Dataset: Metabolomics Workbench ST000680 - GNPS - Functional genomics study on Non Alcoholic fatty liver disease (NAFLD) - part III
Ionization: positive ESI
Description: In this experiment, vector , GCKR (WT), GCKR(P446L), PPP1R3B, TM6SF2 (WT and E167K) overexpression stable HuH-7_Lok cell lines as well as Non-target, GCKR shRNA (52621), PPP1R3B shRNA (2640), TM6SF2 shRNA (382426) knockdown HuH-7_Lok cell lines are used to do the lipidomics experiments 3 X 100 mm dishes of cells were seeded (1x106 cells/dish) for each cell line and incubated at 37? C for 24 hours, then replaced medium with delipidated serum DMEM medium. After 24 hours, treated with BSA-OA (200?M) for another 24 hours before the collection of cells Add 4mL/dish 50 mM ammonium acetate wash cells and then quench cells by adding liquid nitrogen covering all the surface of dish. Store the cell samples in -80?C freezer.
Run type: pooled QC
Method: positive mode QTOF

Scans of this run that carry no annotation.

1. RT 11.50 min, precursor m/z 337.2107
MINOR: m/z 296.1784
MAJOR: m/z 59.0626,337.2117

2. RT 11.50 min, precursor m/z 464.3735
MINOR: m/z 88.1112,215.1225
MAJOR: m/z 74.0977,464.3789

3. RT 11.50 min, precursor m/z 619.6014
MINOR: m/z 71.0856,277.2083
MAJOR: m/z 619.6048

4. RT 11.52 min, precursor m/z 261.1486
MODERATE: m/z 114.0580
MAJOR: m/z 88.1106,98.9739,141.0010,142.0361,219.1196

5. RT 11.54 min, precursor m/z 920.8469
MINOR: m/z 367.3342,369.3506,647.5654
MODERATE: m/z 623.5774,649.5901
MAJOR: m/z 621.5584,920.8433

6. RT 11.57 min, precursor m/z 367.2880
MINOR: m/z 215.1819,322.3071
MAJOR: m/z 88.1129,89.1159

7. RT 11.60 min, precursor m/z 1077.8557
MINOR: m/z 732.7197,751.6323,994.8587,1000.8121,1017.8365,1030.8606,1033.8167,1033.8652,1033.8983,1074.4663
MODERATE: m/z 995.8845
MAJOR: m/z 1019.9019,1077.8632

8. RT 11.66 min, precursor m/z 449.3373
MINOR: m/z 348.1927
MAJOR: m/z 59.0627,449.3392

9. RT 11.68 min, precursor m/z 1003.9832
MINOR: m/z 578.5251,589.5207,590.5203,592.5369,618.5516,690.6416,716.6663,730.6790,986.9189
MODERATE: m/z 603.5339,718.6766
MAJOR: m/z 604.5378,703.6595,704.6636

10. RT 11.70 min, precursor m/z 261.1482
MODERATE: m/z 140.0030,142.0386
MAJOR: m/z 98.9780,158.9964,261.1493

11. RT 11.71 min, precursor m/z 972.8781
MINOR: m/z 365.3152,369.3516,603.5417,623.5685,630.5519,647.5610,647.6310,649.5901,651.6096,699.6084,955.8997
MODERATE: m/z 673.6463
MAJOR: m/z 673.5940,972.8882

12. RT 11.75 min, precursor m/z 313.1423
MINOR: m/z 65.0396,88.1155,135.1133,181.0911,209.0273,226.9852,281.2505,296.2232
MODERATE: m/z 205.0846,269.0363,296.1968
MAJOR: m/z 91.0554,149.0237

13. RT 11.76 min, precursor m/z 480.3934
MINOR: m/z 90.1157,174.1242,281.0423,462.2430
MAJOR: m/z 88.1133,89.1160,167.9945,480.3939

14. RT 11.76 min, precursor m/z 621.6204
MINOR: m/z 71.0840,85.1025,102.1273,223.0535,511.4557,526.2124,565.2460
MAJOR: m/z 621.6185

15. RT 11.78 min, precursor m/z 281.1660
MINOR: m/z 121.0304,122.0313,123.0327,205.0846,206.0885
MODERATE: m/z 207.0908,281.1656
MAJOR: m/z 149.0215,150.0263,151.0274

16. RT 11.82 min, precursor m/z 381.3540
MINOR: m/z 60.0829,149.0225,175.1420,177.1634,280.1621,299.2747,311.2707
MAJOR: m/z 102.1285,103.1321,381.3521

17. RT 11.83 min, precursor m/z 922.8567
MINOR: m/z 367.3356,621.5585,651.6046
MAJOR: m/z 623.5764,649.5929,922.8580

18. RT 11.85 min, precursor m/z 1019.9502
MINOR: m/z 603.5353,607.5638,691.6493,692.6518,1002.9608,1016.7084
MODERATE: m/z 606.5440,717.6724
MAJOR: m/z 604.5397,605.5430,718.6792,719.6828,720.6872

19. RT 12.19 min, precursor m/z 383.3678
MINOR: m/z 81.0708,95.0858,147.1173,163.1469,175.1479,189.1640,217.1934,229.1956,271.2408,287.2727,313.2898
MODERATE: m/z 301.2896
MAJOR: m/z 301.1398,383.3639

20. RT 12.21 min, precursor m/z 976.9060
MINOR: m/z 367.3379,621.5622,623.5775,651.6107,675.6125
MAJOR: m/z 649.5921,677.6239,976.9053

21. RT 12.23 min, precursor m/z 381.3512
MINOR: m/z 60.0833,189.1645,191.1779,257.2224,299.2719,311.2779,320.9398
MAJOR: m/z 102.1284,103.1312,381.3514

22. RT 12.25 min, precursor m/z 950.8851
MINOR: m/z 367.3330,369.3519,565.5212,569.5281,621.5622,621.5815,627.5438,651.5330,677.6100,677.6409
MODERATE: m/z 623.5806
MAJOR: m/z 649.5910,651.6076,950.8818

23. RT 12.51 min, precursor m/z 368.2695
MINOR: m/z 90.1185,102.1296,199.9653,333.2884,351.3288
MAJOR: m/z 88.1127,89.1158,368.2695
